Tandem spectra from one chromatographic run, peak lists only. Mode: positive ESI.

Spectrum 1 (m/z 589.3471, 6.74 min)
- 89.059,8
- 133.099,5
- 166.085,6
- 177.113,5
- 188.104,7
- 199.124,4
- 210.114,4
- 254.139,4
- 349.200,4
- 349.726,4
- 367.266,5
- 393.211,4
- 409.354,6
- 410.357,4
- 415.252,4
- 578.350,10
- 578.852,5
- 579.362,7
- 585.851,4
- 586.862,10
- 587.374,20
- 589.345,100

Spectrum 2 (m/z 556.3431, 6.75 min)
- 87.041,6
- 89.057,13
- 97.102,10
- 133.085,28
- 144.089,6
- 152.102,6
- 166.088,24
- 175.111,11
- 188.102,14
- 199.097,9
- 199.125,9
- 232.130,6
- 254.143,7
- 302.183,7
- 329.226,8
- 371.282,7
- 537.330,7
- 553.326,28
- 553.885,11
- 554.312,7
- 554.362,15
- 556.340,100

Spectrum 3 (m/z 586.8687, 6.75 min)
- 87.044,26
- 89.061,33
- 133.085,36
- 161.093,33
- 177.115,53
- 295.230,25
- 320.180,31
- 349.247,38
- 349.719,39
- 350.177,24
- 409.346,100
- 413.379,24
- 415.250,24
- 555.363,28
- 564.367,29
- 575.863,24
- 578.342,60
- 583.359,40
- 583.414,38
- 584.387,49
- 585.337,55
- 586.872,58

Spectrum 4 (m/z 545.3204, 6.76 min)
- 89.061,5
- 107.085,6
- 119.085,8
- 133.085,16
- 166.089,9
- 177.108,9
- 221.139,8
- 232.126,6
- 243.154,6
- 254.138,8
- 265.163,6
- 327.211,5
- 349.182,8
- 367.271,5
- 375.196,5
- 534.834,9
- 536.844,6
- 542.312,8
- 542.819,6
- 543.320,7
- 543.351,5
- 545.320,100

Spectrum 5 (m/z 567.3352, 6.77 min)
- 89.059,7
- 97.063,8
- 133.105,7
- 135.081,13
- 166.090,10
- 188.103,12
- 217.178,7
- 232.132,7
- 254.142,11
- 311.140,9
- 321.260,13
- 327.202,10
- 327.718,9
- 371.739,7
- 556.345,8
- 556.849,14
- 558.363,7
- 564.333,15
- 564.404,16
- 564.846,20
- 565.373,47
- 567.329,100

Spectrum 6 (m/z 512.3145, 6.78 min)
- 83.083,8
- 89.059,16
- 121.099,9
- 133.081,16
- 144.078,8
- 155.100,18
- 159.075,7
- 166.084,7
- 177.113,9
- 188.098,8
- 199.123,7
- 210.114,9
- 230.179,11
- 245.146,8
- 371.294,7
- 371.734,7
- 400.266,8
- 491.303,7
- 509.323,93
- 509.794,12
- 510.334,36
- 512.314,100

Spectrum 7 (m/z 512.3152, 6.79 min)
- 89.059,24
- 124.080,5
- 133.089,16
- 143.012,5
- 144.076,10
- 161.092,7
- 166.091,9
- 173.079,7
- 188.099,10
- 232.129,14
- 254.143,7
- 276.162,6
- 283.181,8
- 319.256,6
- 350.263,5
- 366.300,5
- 471.300,6
- 509.319,69
- 509.832,19
- 510.324,41
- 510.380,8
- 512.313,100

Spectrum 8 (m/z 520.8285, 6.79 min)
- 81.071,19
- 87.045,22
- 89.059,42
- 111.072,21
- 122.065,22
- 133.059,19
- 133.083,81
- 159.123,19
- 177.111,40
- 199.122,20
- 221.134,27
- 232.130,33
- 327.206,26
- 349.728,19
- 479.311,28
- 501.367,19
- 512.309,71
- 512.820,22
- 517.833,21
- 518.349,38
- 519.270,25
- 519.310,100

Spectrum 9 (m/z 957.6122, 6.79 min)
- 105.068,1
- 133.086,2
- 177.110,2
- 221.137,2
- 237.134,1
- 363.175,1
- 468.334,1
- 469.333,2
- 474.322,1
- 477.327,1
- 479.314,2
- 481.291,1
- 481.319,1
- 487.313,1
- 487.350,1
- 493.337,1
- 509.325,2
- 523.275,1
- 953.584,2
- 953.653,6
- 954.657,3
- 957.614,100

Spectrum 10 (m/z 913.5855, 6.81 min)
- 87.043,1
- 89.058,1
- 133.084,4
- 135.077,1
- 190.126,1
- 227.132,1
- 435.278,1
- 465.306,2
- 471.303,1
- 477.314,1
- 479.308,1
- 485.305,1
- 500.349,1
- 725.425,1
- 876.604,1
- 909.581,1
- 909.637,2
- 910.637,2
- 911.520,1
- 911.572,1
- 911.641,3
- 913.586,100

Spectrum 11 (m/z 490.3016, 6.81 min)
- 89.057,10
- 166.089,10
- 173.091,5
- 175.109,8
- 210.112,6
- 231.133,6
- 285.183,5
- 341.275,5
- 381.315,6
- 423.324,8
- 423.349,6
- 424.331,5
- 441.328,13
- 469.331,100
- 470.334,70
- 471.341,10
- 472.335,9
- 487.335,32
- 487.796,6
- 488.344,14
- 488.386,5
- 490.300,31

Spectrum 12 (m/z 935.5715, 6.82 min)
- 87.042,2
- 89.057,1
- 131.069,1
- 133.100,2
- 135.077,2
- 323.238,1
- 363.170,1
- 409.339,1
- 430.345,1
- 439.315,1
- 453.325,1
- 457.339,1
- 465.299,1
- 479.320,2
- 917.617,1
- 931.559,2
- 931.614,7
- 932.622,5
- 932.714,1
- 933.571,1
- 933.620,2
- 935.570,100

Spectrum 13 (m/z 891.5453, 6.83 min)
- 89.060,1
- 133.061,1
- 133.085,2
- 161.096,1
- 375.209,1
- 417.334,1
- 457.358,1
- 479.322,1
- 873.601,1
- 874.584,1
- 887.593,7
- 888.513,1
- 888.594,3
- 889.529,1
- 889.602,1
- 891.544,100

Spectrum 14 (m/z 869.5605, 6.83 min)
- 89.059,1
- 90.065,1
- 107.048,1
- 119.086,1
- 133.066,1
- 133.084,1
- 163.109,1
- 175.095,1
- 177.109,1
- 245.222,1
- 349.248,2
- 399.243,1
- 399.312,1
- 738.490,1
- 865.499,1
- 865.615,4
- 866.501,1
- 866.615,2
- 867.528,1
- 867.577,1
- 867.614,1
- 869.559,100

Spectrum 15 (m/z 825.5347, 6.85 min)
- 89.057,1
- 119.085,1
- 121.064,1
- 133.065,1
- 133.085,1
- 135.079,2
- 177.110,1
- 184.071,1
- 323.228,1
- 367.265,1
- 397.240,1
- 491.297,1
- 821.519,1
- 821.587,3
- 822.527,1
- 822.582,2
- 823.533,1
- 825.534,100

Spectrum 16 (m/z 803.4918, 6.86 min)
- 89.058,1
- 133.083,1
- 133.097,1
- 169.083,1
- 175.089,1
- 227.128,1
- 368.271,1
- 391.199,1
- 782.506,1
- 785.543,1
- 786.548,1
- 799.532,2
- 800.530,1
- 800.570,1
- 803.491,100

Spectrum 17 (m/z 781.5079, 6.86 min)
- 89.059,1
- 121.063,1
- 133.067,1
- 133.083,2
- 159.079,1
- 175.092,1
- 177.113,1
- 221.139,1
- 233.149,1
- 243.124,1
- 265.169,1
- 279.148,1
- 323.237,1
- 349.242,1
- 777.556,4
- 778.557,1
- 779.439,1
- 779.487,1
- 781.506,100

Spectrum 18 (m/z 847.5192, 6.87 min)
- 89.061,1
- 107.048,1
- 133.089,1
- 135.081,1
- 152.083,1
- 177.111,1
- 197.125,1
- 223.126,1
- 271.144,1
- 307.113,1
- 331.166,1
- 371.298,1
- 377.228,1
- 447.306,1
- 467.387,1
- 697.430,1
- 826.538,1
- 829.581,2
- 843.563,2
- 844.542,2
- 845.596,1
- 847.518,100

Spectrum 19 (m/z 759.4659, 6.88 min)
- 87.042,1
- 105.068,1
- 131.066,1
- 133.074,1
- 133.092,1
- 135.080,1
- 147.083,1
- 243.117,1
- 389.298,1
- 390.307,1
- 741.503,1
- 742.498,1
- 743.511,1
- 755.516,1
- 756.499,1
- 759.466,100

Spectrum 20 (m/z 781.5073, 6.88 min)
- 89.058,2
- 105.069,1
- 125.100,1
- 133.084,1
- 135.080,1
- 147.079,1
- 155.069,1
- 159.083,1
- 177.110,1
- 187.117,1
- 219.102,1
- 315.159,1
- 323.229,1
- 367.265,1
- 777.453,1
- 777.555,3
- 778.481,1
- 778.555,1
- 779.452,1
- 779.511,1
- 779.548,1
- 781.506,100

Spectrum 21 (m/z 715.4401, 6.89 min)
- 89.061,1
- 131.068,1
- 133.084,2
- 175.111,1
- 219.137,1
- 389.302,1
- 695.446,1
- 697.487,3
- 698.489,1
- 711.486,1
- 712.478,1
- 713.479,1
- 715.438,100

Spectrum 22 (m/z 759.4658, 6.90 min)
- 123.119,1
- 133.085,2
- 135.078,1
- 175.088,1
- 176.099,1
- 177.111,1
- 259.116,1
- 283.155,1
- 389.307,1
- 738.479,1
- 739.486,1
- 741.462,1
- 741.513,2
- 742.523,1
- 755.512,2
- 756.516,1
- 757.447,1
- 759.466,100

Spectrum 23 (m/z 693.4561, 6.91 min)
- 89.058,1
- 131.069,1
- 133.086,2
- 135.082,1
- 177.115,1
- 227.128,1
- 243.119,1
- 349.251,1
- 367.263,1
- 690.395,1
- 690.476,1
- 690.514,1
- 691.438,2
- 693.455,100

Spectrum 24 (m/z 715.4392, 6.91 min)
- 133.084,1
- 147.079,1
- 175.106,1
- 195.139,1
- 256.261,1
- 287.150,1
- 419.225,1
- 695.474,1
- 697.488,2
- 698.505,1
- 712.492,1
- 713.418,1
- 713.477,1
- 715.440,100

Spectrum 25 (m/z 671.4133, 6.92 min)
- 89.059,1
- 133.085,1
- 177.108,1
- 184.073,1
- 259.115,1
- 653.460,1
- 654.464,1
- 668.425,1
- 668.469,1
- 669.440,1
- 671.414,100

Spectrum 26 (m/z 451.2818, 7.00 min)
- 433.330,5
- 449.302,81
- 451.282,100

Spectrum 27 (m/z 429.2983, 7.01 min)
- 89.059,5
- 119.084,2
- 133.088,3
- 135.078,2
- 159.117,2
- 273.221,2
- 323.240,2
- 367.262,4
- 381.317,9
- 427.320,39
- 429.298,100

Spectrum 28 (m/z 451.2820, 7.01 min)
- 449.303,100
- 451.282,94

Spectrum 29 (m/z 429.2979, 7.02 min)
- 89.059,3
- 105.073,2
- 119.084,2
- 133.091,2
- 135.079,2
- 137.131,2
- 161.096,2
- 273.222,2
- 297.223,2
- 311.234,2
- 340.276,2
- 363.303,2
- 367.263,4
- 381.313,15
- 382.323,4
- 383.326,2
- 393.357,2
- 427.320,43
- 429.297,100

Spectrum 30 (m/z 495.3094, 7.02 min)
- 133.104,1
- 135.080,1
- 449.332,1
- 477.357,1
- 493.331,18
- 495.308,100

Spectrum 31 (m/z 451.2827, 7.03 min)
- 449.302,100
- 451.282,93

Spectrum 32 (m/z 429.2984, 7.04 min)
- 89.059,2
- 133.085,2
- 133.102,3
- 135.078,2
- 135.117,2
- 161.099,2
- 187.113,3
- 243.175,4
- 273.218,2
- 323.237,2
- 340.275,5
- 367.267,3
- 381.317,12
- 382.320,4
- 409.311,3
- 427.319,50
- 429.298,100

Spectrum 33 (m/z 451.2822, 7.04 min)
- 437.342,6
- 449.302,100
- 451.282,95

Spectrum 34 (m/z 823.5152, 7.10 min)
- 184.082,2
- 296.166,2
- 339.288,3
- 375.292,3
- 377.268,2
- 449.313,12
- 450.308,4
- 451.312,2
- 455.347,2
- 465.324,2
- 467.309,2
- 469.319,4
- 473.306,2
- 477.340,9
- 478.343,4
- 495.297,2
- 507.265,3
- 819.531,4
- 820.498,2
- 820.572,6
- 821.502,11
- 823.517,100

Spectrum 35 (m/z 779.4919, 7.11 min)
- 85.027,2
- 132.095,3
- 133.085,3
- 215.180,2
- 335.075,2
- 366.164,2
- 370.310,2
- 437.350,3
- 449.301,8
- 450.320,3
- 467.338,2
- 478.329,3
- 479.345,5
- 611.305,2
- 764.523,2
- 775.452,5
- 775.507,2
- 776.450,3
- 776.502,5
- 777.481,9
- 777.555,3
- 779.490,100

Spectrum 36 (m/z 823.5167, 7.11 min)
- 121.102,4
- 149.096,4
- 287.179,4
- 349.270,4
- 365.303,5
- 373.304,5
- 449.304,10
- 450.311,9
- 451.309,4
- 457.374,4
- 468.309,5
- 477.339,14
- 478.329,5
- 481.329,4
- 493.329,5
- 494.330,7
- 594.382,6
- 819.521,8
- 820.506,5
- 820.546,6
- 821.499,10
- 823.518,100

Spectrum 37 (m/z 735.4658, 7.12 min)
- 155.060,2
- 157.092,4
- 189.138,2
- 209.072,3
- 276.113,2
- 281.143,3
- 293.212,3
- 319.225,2
- 397.366,3
- 423.276,2
- 437.191,3
- 451.316,2
- 545.356,3
- 639.350,2
- 718.516,3
- 731.412,2
- 732.437,5
- 732.480,5
- 732.916,2
- 733.444,45
- 733.811,3
- 735.467,100

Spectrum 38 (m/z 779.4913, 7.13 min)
- 99.050,4
- 115.107,3
- 123.080,3
- 177.162,5
- 182.069,3
- 246.140,3
- 275.168,3
- 319.106,3
- 341.319,3
- 351.217,4
- 449.231,3
- 449.299,7
- 451.305,4
- 479.314,3
- 479.353,4
- 481.201,3
- 493.337,3
- 775.463,5
- 775.526,4
- 776.545,6
- 777.491,10
- 779.491,100

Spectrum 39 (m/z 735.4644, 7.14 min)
- 149.087,3
- 167.103,3
- 199.113,2
- 267.026,2
- 267.121,2
- 313.171,2
- 349.155,2
- 352.242,2
- 411.360,2
- 435.309,2
- 437.215,4
- 479.343,2
- 545.339,2
- 586.471,2
- 590.541,2
- 679.502,2
- 716.943,2
- 731.422,3
- 732.449,5
- 732.493,4
- 733.451,38
- 735.466,100

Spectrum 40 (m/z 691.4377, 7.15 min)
- 133.091,3
- 144.076,2
- 147.117,2
- 157.083,2
- 177.114,2
- 467.323,1
- 505.344,2
- 523.271,2
- 529.304,1
- 551.312,2
- 664.898,1
- 683.442,1
- 684.442,1
- 687.397,2
- 687.435,1
- 687.919,2
- 688.403,2
- 688.444,2
- 688.500,2
- 689.441,10
- 689.787,2
- 691.439,100

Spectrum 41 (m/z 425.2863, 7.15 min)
- 81.071,5
- 119.087,3
- 133.101,4
- 143.085,4
- 144.137,4
- 155.076,3
- 157.101,4
- 161.093,3
- 171.137,3
- 183.115,4
- 189.171,5
- 237.164,4
- 286.196,3
- 340.278,7
- 379.301,3
- 381.317,8
- 407.339,8
- 409.359,3
- 411.361,3
- 423.286,7
- 423.356,3
- 425.288,100

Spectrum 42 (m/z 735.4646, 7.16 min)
- 81.072,2
- 121.101,3
- 133.083,3
- 155.054,2
- 185.132,2
- 197.114,2
- 217.126,2
- 227.129,5
- 246.146,2
- 253.020,2
- 336.313,3
- 337.282,3
- 436.325,2
- 476.367,3
- 545.348,3
- 731.569,3
- 732.468,7
- 732.535,3
- 733.356,3
- 733.447,39
- 733.575,4
- 735.466,100

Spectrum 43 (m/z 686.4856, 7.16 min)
- 133.082,30
- 149.051,17
- 175.076,14
- 219.211,16
- 225.240,19
- 240.151,14
- 265.170,17
- 295.174,15
- 295.872,15
- 315.157,14
- 320.247,13
- 369.278,17
- 454.354,13
- 505.341,15
- 629.342,14
- 667.430,18
- 669.459,39
- 683.411,33
- 683.441,40
- 683.469,29
- 684.459,27
- 686.481,100

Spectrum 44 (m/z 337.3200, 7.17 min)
- 82.066,4
- 83.081,5
- 99.092,10
- 100.089,7
- 111.076,4
- 136.083,4
- 137.132,5
- 138.047,4
- 165.075,8
- 203.142,7
- 266.120,4
- 268.236,3
- 274.149,7
- 279.114,5
- 281.244,5
- 301.292,9
- 320.295,4
- 325.190,4
- 335.177,5
- 335.319,5
- 337.324,100

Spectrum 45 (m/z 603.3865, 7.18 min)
- 102.065,1
- 135.106,2
- 145.103,2
- 149.054,1
- 151.067,2
- 161.097,1
- 173.134,2
- 177.109,2
- 183.079,2
- 187.129,2
- 239.178,2
- 299.085,2
- 381.251,2
- 411.367,2
- 425.310,2
- 543.356,2
- 565.346,5
- 600.435,2
- 600.866,2
- 601.373,5
- 601.451,2
- 603.388,100

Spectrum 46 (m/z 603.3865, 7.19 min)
- 89.058,3
- 133.087,3
- 149.062,1
- 165.092,1
- 168.106,2
- 177.113,2
- 300.739,1
- 377.219,2
- 387.183,1
- 412.362,2
- 413.295,1
- 441.330,1
- 521.635,1
- 565.346,3
- 566.341,1
- 587.459,1
- 595.352,1
- 600.398,1
- 600.436,2
- 601.374,5
- 601.408,5
- 603.386,100

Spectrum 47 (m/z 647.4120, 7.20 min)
- 89.059,5
- 133.083,6
- 163.114,4
- 184.077,10
- 202.130,4
- 217.042,3
- 223.130,3
- 241.138,4
- 285.867,3
- 350.288,5
- 383.938,3
- 439.335,3
- 443.340,3
- 457.324,5
- 465.295,4
- 591.432,3
- 609.469,3
- 644.411,8
- 644.465,5
- 645.399,10
- 645.749,15
- 647.414,100

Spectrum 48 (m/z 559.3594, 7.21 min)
- 89.059,1
- 93.074,1
- 133.099,1
- 135.117,1
- 149.130,1
- 179.176,1
- 187.129,1
- 241.191,1
- 283.264,1
- 303.118,1
- 371.288,1
- 424.214,1
- 425.352,1
- 426.344,1
- 497.362,2
- 538.428,1
- 541.374,1
- 543.388,1
- 556.017,1
- 557.342,2
- 557.412,1
- 559.360,100

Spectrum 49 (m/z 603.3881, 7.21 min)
- 89.059,5
- 97.100,2
- 133.085,2
- 144.079,3
- 177.114,3
- 188.106,5
- 232.127,3
- 235.794,2
- 239.145,2
- 254.146,3
- 287.148,2
- 333.198,2
- 339.899,3
- 395.312,2
- 543.369,2
- 600.348,3
- 600.398,3
- 600.436,2
- 601.037,3
- 601.373,11
- 601.723,5
- 603.387,100

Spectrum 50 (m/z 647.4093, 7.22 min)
- 148.088,2
- 183.140,2
- 184.068,6
- 211.102,2
- 239.140,3
- 273.189,3
- 285.242,3
- 373.232,3
- 417.343,3
- 439.329,2
- 457.344,2
- 526.335,3
- 626.429,3
- 639.745,3
- 644.397,4
- 644.449,3
- 645.080,2
- 645.345,3
- 645.397,8
- 645.430,10
- 645.765,3
- 647.410,100

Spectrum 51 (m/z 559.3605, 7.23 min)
- 113.062,2
- 149.089,1
- 177.114,5
- 208.107,2
- 209.099,1
- 239.199,2
- 257.134,2
- 261.220,1
- 282.252,1
- 289.168,1
- 299.274,1
- 301.253,1
- 315.157,1
- 482.768,2
- 502.370,2
- 515.333,2
- 529.642,2
- 556.367,2
- 556.681,1
- 557.251,1
- 557.346,8
- 559.359,100

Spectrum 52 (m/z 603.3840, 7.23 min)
- 124.045,3
- 133.086,5
- 161.131,3
- 166.088,6
- 177.116,3
- 188.104,4
- 210.106,4
- 219.139,3
- 221.116,3
- 253.168,3
- 254.140,6
- 383.928,3
- 430.395,3
- 497.320,3
- 544.390,4
- 583.431,4
- 600.354,4
- 600.701,5
- 601.087,3
- 601.394,10
- 601.735,5
- 603.385,100

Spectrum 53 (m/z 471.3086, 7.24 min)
- 81.075,7
- 101.065,5
- 147.118,7
- 153.089,7
- 203.175,5
- 265.147,5
- 327.293,5
- 362.260,5
- 369.310,5
- 409.333,6
- 411.323,10
- 423.323,8
- 425.351,6
- 435.325,26
- 451.360,6
- 453.340,22
- 454.325,9
- 455.299,5
- 468.351,5
- 469.346,14
- 469.386,5
- 471.309,100

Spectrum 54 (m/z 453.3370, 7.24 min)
- 121.100,16
- 123.119,10
- 133.102,9
- 135.117,12
- 173.100,9
- 185.129,7
- 187.112,17
- 188.111,7
- 191.179,8
- 251.160,11
- 325.257,13
- 339.258,7
- 340.277,100
- 341.281,18
- 389.338,8
- 415.357,9
- 435.348,13
- 436.342,10
- 437.339,22
- 451.286,13
- 451.317,24
- 453.338,97

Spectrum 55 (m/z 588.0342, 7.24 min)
- 85.099,6
- 89.060,8
- 133.084,8
- 144.078,6
- 166.089,12
- 177.119,5
- 188.104,8
- 201.109,9
- 210.117,11
- 221.139,6
- 232.128,16
- 254.141,8
- 317.172,7
- 322.249,5
- 493.332,6
- 550.354,5
- 580.710,7
- 581.046,14
- 585.408,7
- 586.037,12
- 586.378,17
- 588.034,100

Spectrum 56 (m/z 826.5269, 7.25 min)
- 133.088,7
- 134.087,3
- 174.149,2
- 177.117,4
- 265.154,2
- 387.288,4
- 419.320,3
- 463.309,2
- 471.319,3
- 475.315,4
- 814.044,2
- 815.539,3
- 822.513,5
- 822.585,4
- 823.406,3
- 823.453,3
- 823.514,9
- 823.554,10
- 824.049,34
- 824.465,4
- 824.548,35
- 826.524,100

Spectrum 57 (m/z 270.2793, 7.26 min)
- 83.087,8
- 85.065,5
- 88.077,15
- 97.039,6
- 105.069,7
- 107.084,8
- 113.957,10
- 129.067,8
- 129.095,7
- 133.099,14
- 139.149,5
- 147.116,7
- 177.161,7
- 186.129,5
- 191.013,6
- 200.203,7
- 226.223,6
- 233.221,10
- 270.276,100

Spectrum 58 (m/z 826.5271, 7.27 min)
- 89.056,4
- 117.088,3
- 135.121,3
- 146.095,2
- 283.265,3
- 309.200,3
- 333.183,3
- 383.255,3
- 443.320,3
- 463.324,3
- 472.359,3
- 475.316,3
- 498.362,3
- 500.336,4
- 611.357,3
- 816.538,3
- 822.569,3
- 823.478,5
- 823.628,5
- 824.053,28
- 824.556,26
- 826.529,100

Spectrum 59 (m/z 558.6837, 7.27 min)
- 87.052,6
- 89.058,19
- 133.083,6
- 166.090,7
- 171.106,5
- 177.114,9
- 188.102,22
- 191.100,5
- 221.120,5
- 223.128,5
- 232.133,7
- 243.146,5
- 333.187,5
- 419.226,7
- 525.288,6
- 550.362,6
- 551.364,6
- 555.386,7
- 555.839,6
- 556.672,5
- 557.028,18
- 558.683,100

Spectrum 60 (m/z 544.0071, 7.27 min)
- 83.084,5
- 89.065,5
- 124.077,5
- 133.083,21
- 144.077,6
- 153.166,4
- 173.081,4
- 177.110,17
- 188.104,9
- 191.181,7
- 199.107,5
- 210.116,6
- 422.275,5
- 461.929,6
- 483.361,6
- 505.290,5
- 536.680,7
- 536.709,9
- 541.330,7
- 542.002,13
- 542.330,11
- 544.006,100

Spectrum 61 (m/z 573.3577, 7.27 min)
- 87.043,9
- 89.057,8
- 133.084,10
- 134.086,11
- 144.081,6
- 166.089,25
- 181.120,6
- 188.104,9
- 210.114,9
- 235.795,11
- 289.166,7
- 342.186,6
- 367.875,6
- 385.307,8
- 441.285,7
- 491.279,10
- 570.358,17
- 570.851,30
- 571.381,12
- 571.425,16
- 571.689,14
- 573.359,100

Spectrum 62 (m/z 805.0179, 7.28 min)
- 89.058,3
- 133.084,5
- 144.076,2
- 177.108,2
- 313.307,2
- 364.284,2
- 375.199,2
- 377.220,2
- 422.243,2
- 443.307,3
- 475.320,2
- 793.534,2
- 794.017,3
- 794.531,2
- 801.475,4
- 801.529,2
- 801.574,3
- 802.036,38
- 802.539,46
- 803.042,14
- 803.480,3
- 805.015,100

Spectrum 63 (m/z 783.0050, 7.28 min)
- 89.060,6
- 117.088,2
- 133.088,2
- 144.078,3
- 177.111,7
- 221.142,3
- 344.267,2
- 347.246,2
- 377.208,2
- 471.339,2
- 615.460,2
- 771.502,2
- 771.540,2
- 772.020,3
- 779.488,6
- 779.540,3
- 780.024,26
- 780.305,3
- 780.417,2
- 780.520,26
- 781.030,13
- 783.002,100
